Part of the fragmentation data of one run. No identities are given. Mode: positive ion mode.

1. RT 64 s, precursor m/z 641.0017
HIGH, over 25% | 603.0255, 602.0235, 470.4894, 455.9965, 350.9791, 303.8757
MID, 5 to 25% | 622.0314, 618.9931, 583.0206, 566.6949, 557.4100, 532.7670, 504.9037, 494.5559, 474.8840, 466.8355, 459.9222, 451.8973, 416.9100, 394.7961, 294.8983

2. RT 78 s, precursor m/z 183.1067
HIGH, over 25% | 141.9578, 131.9753, 118.9435, 113.9630, 97.9689
MID, 5 to 25% | 173.9694, 159.9708, 142.0538, 136.9516, 134.9632, 132.9736, 130.9683, 128.9409, 119.9418, 116.9504, 115.9438, 110.9592, 103.0520, 99.9478, 98.9352, 89.9320, 84.9588

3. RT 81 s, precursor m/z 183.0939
HIGH, over 25% | 113.9641, 97.9683
MID, 5 to 25% | 176.9942, 159.9698, 131.9720, 130.9594, 128.9470, 122.9510, 118.9433, 113.0456, 100.9353, 96.9358, 90.9485
LOW, up to 5% | 174.9827, 165.0659, 136.9560, 134.9421, 123.9481, 117.9797, 114.9685, 112.9561, 99.9689

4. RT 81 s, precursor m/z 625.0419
HIGH, over 25% | 622.0286
MID, 5 to 25% | 623.0320, 558.0178, 540.0056, 477.9902
LOW, up to 5% | 475.9939, 455.9863, 413.9755, 393.9712, 331.9539

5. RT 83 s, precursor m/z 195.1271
HIGH, over 25% | 135.0429, 107.0480
MID, 5 to 25% | 176.9902, 170.9208, 154.9605, 154.0741, 150.9796, 136.0462, 127.9752, 117.0318, 108.0758, 98.0580, 92.9035, 90.8960, 84.9557, 82.0664
LOW, up to 5% | 156.9454, 146.9734, 108.0548

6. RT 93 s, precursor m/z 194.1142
HIGH, over 25% | 135.0433, 107.0502
MID, 5 to 25% | 170.9498, 169.1331, 154.0700, 150.0902, 146.9714, 136.0474, 134.8887, 132.9565, 128.0149, 119.0000, 114.9530, 107.9282, 98.0584, 91.0562, 81.9441

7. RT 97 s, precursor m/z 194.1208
HIGH, over 25% | 135.0444, 107.0485
MID, 5 to 25% | 184.9565, 176.9359, 169.1418, 154.0722, 149.0458, 136.0514, 128.9537, 128.0199, 122.1063, 112.9002, 109.0567, 107.1251, 105.0692, 104.9554, 98.0601, 92.0466, 90.9010, 84.9614, 82.9315
LOW, up to 5% | 109.9600

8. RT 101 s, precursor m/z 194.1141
HIGH, over 25% | 135.0447, 107.0480
MID, 5 to 25% | 192.0998, 188.9691, 186.9377, 179.9023, 170.9095, 168.9245, 160.9074, 158.9682, 156.9803, 154.0798, 141.9688, 140.9531, 136.0477, 129.9478, 120.9763, 108.1007, 108.0511, 91.0519, 84.9624

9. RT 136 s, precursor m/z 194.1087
HIGH, over 25% | 135.0444, 107.0480
MID, 5 to 25% | 189.0594, 170.9132, 168.9242, 150.0988, 140.9839, 137.0812, 136.0469, 134.9456, 133.0609, 100.9350, 84.9587, 82.9341
LOW, up to 5% | 188.9264, 187.9337, 186.9383, 170.9389, 105.0424, 98.9544, 79.0532, 77.0389

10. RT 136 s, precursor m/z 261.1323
HIGH, over 25% | 261.1295
MID, 5 to 25% | 242.1233, 242.0783, 221.9315, 198.9304, 190.9366, 185.9019, 166.8609, 160.9852, 154.0792, 114.9647, 114.0688, 112.1144
LOW, up to 5% | 244.8744, 217.0490

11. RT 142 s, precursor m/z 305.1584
HIGH, over 25% | 305.1595
MID, 5 to 25% | 303.1755, 280.0089, 275.0699, 246.9288, 237.0428, 232.1112, 215.1279, 201.0072, 194.9492, 194.1172, 188.9141, 188.8902, 172.9910, 156.8880, 129.0984, 116.0689, 109.0476, 86.0945, 84.9651, 82.0642, 75.8781

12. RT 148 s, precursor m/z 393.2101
HIGH, over 25% | 393.2088
MID, 5 to 25% | 335.0757, 330.0850, 329.0865, 293.9415, 289.0793, 279.9808, 276.8830, 270.9721, 212.8822, 209.0231, 182.9686, 176.9120, 149.0235, 86.0974
LOW, up to 5% | 359.0746, 330.1873, 297.9962, 275.8200, 225.1106, 191.0300, 183.1493

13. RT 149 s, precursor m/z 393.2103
HIGH, over 25% | 393.2077
MID, 5 to 25% | 351.9586, 332.9045, 303.1971, 278.0828, 276.8489, 272.0712, 267.9693, 242.9671, 228.9030, 228.0349, 214.9207, 169.0967, 146.0625, 145.1074, 128.9644, 96.9219
LOW, up to 5% | 355.9586, 273.1080, 223.0973, 195.0547, 175.1160

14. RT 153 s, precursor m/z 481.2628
HIGH, over 25% | 481.2632
MID, 5 to 25% | 437.9568, 436.0515, 422.0027, 413.2434, 393.9716, 387.9287, 385.9846, 381.1845, 341.8704, 338.9713, 328.9311, 323.0212, 313.1745, 312.9333, 296.1382, 291.0159, 240.9525, 240.9149, 155.0773, 138.0997, 110.0696

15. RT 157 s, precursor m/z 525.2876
HIGH, over 25% | 525.2913
MID, 5 to 25% | 434.7940, 414.0203, 407.8394, 406.8135, 394.9673, 391.0402, 358.9598, 347.8696, 336.8589, 329.2154, 327.8425, 323.1538, 300.1410, 276.9426, 264.9739, 239.1211, 226.1555, 218.9223, 159.0738, 136.9204, 132.9847

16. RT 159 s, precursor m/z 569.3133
HIGH, over 25% | 569.3120
MID, 5 to 25% | 488.8686, 484.9677, 452.9579, 434.8426, 432.7247, 428.4768, 421.4127, 386.8646, 382.8651, 376.8067, 340.0649, 326.1816, 308.8385, 298.9235, 290.8753, 226.8878, 187.0288, 182.9108, 173.0893, 148.0342, 89.0411

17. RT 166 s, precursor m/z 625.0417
HIGH, over 25% | 622.0284
MID, 5 to 25% | 623.0314, 540.0052, 477.9904
LOW, up to 5% | 558.0183, 475.9936, 455.9886, 413.9771, 393.9677

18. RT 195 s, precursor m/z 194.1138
HIGH, over 25% | 135.0435, 107.0485
MID, 5 to 25% | 137.9710, 134.9404, 121.0802, 108.0539, 106.9594, 94.9960, 88.0563, 84.9578, 79.0549
LOW, up to 5% | 163.0558, 140.9831, 133.0629, 109.0750, 107.1394, 107.0704, 105.0442, 85.9432

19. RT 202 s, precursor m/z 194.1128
HIGH, over 25% | 135.0434, 107.0495
MID, 5 to 25% | 192.0830, 167.1519, 167.0584, 157.9897, 157.0724, 153.0012, 141.0530, 136.0470, 135.0110, 130.0621, 122.1020, 122.0488, 109.9512, 84.9634
LOW, up to 5% | 194.1105, 169.1376, 131.9628, 108.9134, 105.0718, 88.0126

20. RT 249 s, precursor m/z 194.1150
HIGH, over 25% | 135.0435, 107.0475
MID, 5 to 25% | 177.0408, 158.9515, 156.9550, 154.0840, 141.9742, 127.9721, 124.0867, 118.9229, 113.0691, 108.0544, 98.9920, 81.0719
LOW, up to 5% | 186.9898, 136.0489

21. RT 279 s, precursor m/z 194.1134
HIGH, over 25% | 135.0430, 107.0488
MID, 5 to 25% | 194.1133, 170.9080, 154.9416, 154.0714, 136.0496, 134.8490, 113.9395, 108.0530, 94.0308

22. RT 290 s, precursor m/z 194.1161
HIGH, over 25% | 135.0439, 107.0482
MID, 5 to 25% | 183.0299, 158.9642, 150.0564, 149.0138, 137.0791, 113.9386, 110.0753, 108.0558, 104.0551

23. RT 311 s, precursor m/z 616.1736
HIGH, over 25% | 572.1291, 558.0300, 555.1620, 553.8679, 477.9940, 476.0001, 454.7817, 445.0852, 416.1346, 415.9809, 413.9763, 381.0099, 371.9695, 340.8859, 333.9435, 331.9510, 285.9604, 280.8893, 270.8820, 251.2652, 232.9043, 198.9190

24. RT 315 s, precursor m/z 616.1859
HIGH, over 25% | 616.1804, 614.1941, 558.1574, 558.0076, 557.1672, 540.0134, 477.9994, 126.9455
MID, 5 to 25% | 463.8777, 456.8321, 395.9627, 393.9681, 333.9567, 283.2068, 274.9009, 248.9788, 247.8130, 151.0716, 143.0853, 133.9699, 97.1037, 90.9765

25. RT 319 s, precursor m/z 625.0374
HIGH, over 25% | 622.0287
MID, 5 to 25% | 623.0323, 558.0157, 540.0065, 477.9890
LOW, up to 5% | 541.0074, 475.9909, 413.9793, 393.9677

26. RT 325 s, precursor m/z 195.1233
HIGH, over 25% | 135.0444, 107.0490
MID, 5 to 25% | 171.0439, 169.1370, 136.0522, 123.0905, 92.9657, 77.0402
LOW, up to 5% | 189.0852, 80.9501

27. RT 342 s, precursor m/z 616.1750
HIGH, over 25% | 616.1756, 557.1589
MID, 5 to 25% | 614.1605, 562.3752, 558.0185, 526.1343, 502.8596, 500.8501, 481.0944, 478.9563, 475.9960, 475.8617, 376.8055, 351.9591, 336.9426, 331.9707, 287.9467, 278.8991, 264.9275, 259.0266, 229.9138, 216.9238

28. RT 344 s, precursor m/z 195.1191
HIGH, over 25% | 135.0435, 107.0506
MID, 5 to 25% | 156.9590, 154.0747, 152.9338, 150.9658, 136.0485, 120.0805, 113.9382, 95.0492
LOW, up to 5% | 160.8285, 149.1056

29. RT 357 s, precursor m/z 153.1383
HIGH, over 25% | 153.1405
MID, 5 to 25% | 126.1123, 113.9627, 112.0997, 96.0819

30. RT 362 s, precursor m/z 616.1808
HIGH, over 25% | 616.1762, 558.1616, 557.1642, 351.9635
MID, 5 to 25% | 588.2018, 567.0197, 556.1622, 539.9961, 497.8299, 434.9522, 395.9609, 390.2590, 382.8126, 353.9646, 298.9209, 289.9487, 288.8876, 280.9189, 254.9275, 228.9087, 226.9532, 107.0608

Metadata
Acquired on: maXis
Study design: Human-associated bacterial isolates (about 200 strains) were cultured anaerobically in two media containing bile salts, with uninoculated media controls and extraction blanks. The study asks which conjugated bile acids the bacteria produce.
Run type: blank
Method: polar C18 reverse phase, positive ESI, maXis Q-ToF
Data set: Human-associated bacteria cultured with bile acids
